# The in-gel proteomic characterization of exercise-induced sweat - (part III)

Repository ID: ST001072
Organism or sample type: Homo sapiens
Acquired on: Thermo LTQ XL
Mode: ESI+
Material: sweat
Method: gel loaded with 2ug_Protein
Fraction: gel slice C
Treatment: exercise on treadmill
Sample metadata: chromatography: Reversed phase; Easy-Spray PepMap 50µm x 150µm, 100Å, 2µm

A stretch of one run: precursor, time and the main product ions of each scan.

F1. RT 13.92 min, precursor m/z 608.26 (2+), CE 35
strong (>30%): 599.26 584.57 599.96 593.27 591.06 590.04 550.82 598.46
medium (5-30%): 578.52 593.88 575.57 577.53 542.07 536.18

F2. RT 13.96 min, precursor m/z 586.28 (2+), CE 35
strong (>30%): 528.98
medium (5-30%): 578.08 577.33 997.51 569.03 568.27 998.59 493.06 567.59 556.47 576.65 482.30 882.44 690.40

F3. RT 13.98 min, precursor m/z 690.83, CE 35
strong (>30%): 596.77 672.57
medium (5-30%): 554.89 575.88 576.81 633.44 673.40 671.51 681.26 690.63 572.00 641.50
weak (<5%): 660.49 681.96

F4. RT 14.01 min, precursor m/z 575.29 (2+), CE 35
strong (>30%): 482.44 698.46 566.76 518.05 826.55
medium (5-30%): 557.80 460.87 699.52 556.90 306.13 324.19 480.91 452.31 473.55

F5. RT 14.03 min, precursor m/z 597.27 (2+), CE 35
strong (>30%): 588.62 540.07 567.55 579.60
medium (5-30%): 530.83 519.44 510.13 582.61 587.59 573.35 558.14 580.55 504.18 531.48

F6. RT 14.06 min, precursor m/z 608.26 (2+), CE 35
strong (>30%): 599.32 584.52 593.32 600.00 550.82 591.10 598.59
medium (5-30%): 590.34 589.63 575.71 578.28 577.45 594.05 569.36

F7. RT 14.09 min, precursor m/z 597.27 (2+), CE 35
strong (>30%): 540.07 588.42 589.05 567.52
medium (5-30%): 580.00 579.12 531.07 587.44 519.33 510.08 573.59 558.26 582.33 539.47

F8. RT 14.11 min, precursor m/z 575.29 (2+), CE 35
strong (>30%): 482.45 698.52 518.01 826.59 566.33 566.98
medium (5-30%): 558.05 460.84 699.58 557.14 306.09 452.40 324.27 611.46

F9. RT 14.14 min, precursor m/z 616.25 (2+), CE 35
strong (>30%): 592.46 601.27
medium (5-30%): 606.33 607.23 598.17 601.91 607.98 599.02 583.66 597.22 586.39 1193.72
weak (<5%): 576.25 571.20

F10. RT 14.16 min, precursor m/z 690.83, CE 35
strong (>30%): 596.90 672.42
medium (5-30%): 576.78 673.10 554.90 632.99 671.73 575.38 575.98 554.06 651.49 661.08 595.93 641.90

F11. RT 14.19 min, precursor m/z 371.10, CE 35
strong (>30%): 355.06
medium (5-30%): 352.97 361.83
weak (<5%): 282.10 360.92 362.61 352.27 128.99 283.17 354.01 277.30 258.81 147.01 281.11

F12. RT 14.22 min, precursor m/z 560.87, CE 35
strong (>30%): 542.93 466.82 515.09 424.92 551.43 446.96 541.82 550.41
medium (5-30%): 543.81 446.01 506.08 159.01 552.37 560.50

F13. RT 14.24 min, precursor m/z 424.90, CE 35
strong (>30%): 158.99
medium (5-30%): 330.95 406.86 405.90
weak (<5%): 415.41 416.28 424.73 310.94 407.94 389.20 310.30 329.91 348.95 379.33

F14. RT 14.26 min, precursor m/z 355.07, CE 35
strong (>30%): 267.01
medium (5-30%): 284.83
weak (<5%): 339.15 337.01 269.09

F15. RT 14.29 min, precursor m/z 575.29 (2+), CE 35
strong (>30%): 698.36 518.05 482.33 566.38 826.53 566.99
medium (5-30%): 482.95 699.57 324.08 557.68 306.26 452.29 611.50 556.73

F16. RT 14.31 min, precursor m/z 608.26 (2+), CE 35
strong (>30%): 599.26 584.61 593.60 599.92 590.95 550.87
medium (5-30%): 578.49 598.15 590.30 575.76 589.54 577.38 535.83 530.51

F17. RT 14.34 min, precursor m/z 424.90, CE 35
strong (>30%): 158.90
medium (5-30%): 330.87 406.87 405.79
weak (<5%): 310.93 348.79 416.16 379.11 409.69 380.39 393.93 415.15 407.71 424.86

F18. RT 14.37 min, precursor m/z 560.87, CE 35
strong (>30%): 542.70 466.91 514.84 543.47 541.64 425.05 446.83 551.76 158.94
medium (5-30%): 515.76 552.47 432.17 538.69 551.12

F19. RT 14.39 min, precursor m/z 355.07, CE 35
strong (>30%): 267.01
medium (5-30%): 284.89
weak (<5%): 339.09 337.02

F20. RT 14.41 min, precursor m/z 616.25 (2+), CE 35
strong (>30%): 592.43 601.25 606.37 607.52
medium (5-30%): 601.95 598.22 599.08 583.78 597.26 586.32 571.47
weak (<5%): 1193.58 501.87 585.48

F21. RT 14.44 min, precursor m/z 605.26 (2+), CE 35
strong (>30%): 596.53 581.49 590.47
medium (5-30%): 587.84 587.07 547.87 575.17 595.21 572.43 491.01 589.73 1171.65 566.55 532.75

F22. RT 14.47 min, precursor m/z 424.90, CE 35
strong (>30%): 158.96
medium (5-30%): 330.91 406.86 406.03 416.35 415.52
weak (<5%): 310.89 407.68 424.91 309.68 380.26 395.22 348.62 352.67

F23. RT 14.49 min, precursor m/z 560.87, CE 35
strong (>30%): 543.13 466.74 514.87 551.03 542.04 424.85 446.86 551.95
medium (5-30%): 515.91 432.34 541.28 507.78 158.95 524.80

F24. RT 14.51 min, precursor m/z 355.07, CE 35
strong (>30%): 266.97
medium (5-30%): 284.87
weak (<5%): 339.10 336.97 261.03 269.03

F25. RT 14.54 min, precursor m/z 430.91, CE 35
strong (>30%): 341.99 158.89 343.01 341.00 336.93
medium (5-30%): 412.89 295.03 321.02 316.92 359.86 414.31 411.79 318.92 208.93

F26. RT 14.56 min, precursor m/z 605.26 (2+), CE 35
strong (>30%): 596.68 581.53 590.48 587.22
medium (5-30%): 588.07 595.55 572.50 547.96 532.99 491.10 575.38 566.33 1171.66 574.77

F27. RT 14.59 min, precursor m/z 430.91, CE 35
strong (>30%): 342.07 158.98 343.08 341.04 336.94
medium (5-30%): 412.91 295.02 320.83 316.69 319.08 411.82 414.24 359.98 421.74

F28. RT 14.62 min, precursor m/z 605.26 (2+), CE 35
strong (>30%): 596.55 590.46 581.30
medium (5-30%): 588.08 581.95 548.01 587.34 575.41 595.52 572.85 586.58 491.10 560.50 533.07

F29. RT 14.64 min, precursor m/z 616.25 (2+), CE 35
strong (>30%): 601.32 592.34 606.37 607.52
medium (5-30%): 593.01 601.93 598.12 599.03 597.19 584.08 586.31 591.59
weak (<5%): 585.34 571.27

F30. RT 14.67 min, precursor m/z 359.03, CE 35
strong (>30%): 340.98
medium (5-30%): 270.00 269.16 350.82 268.09 271.02 358.85 326.90
weak (<5%): 342.13 287.93 287.08 264.98 343.00 349.70
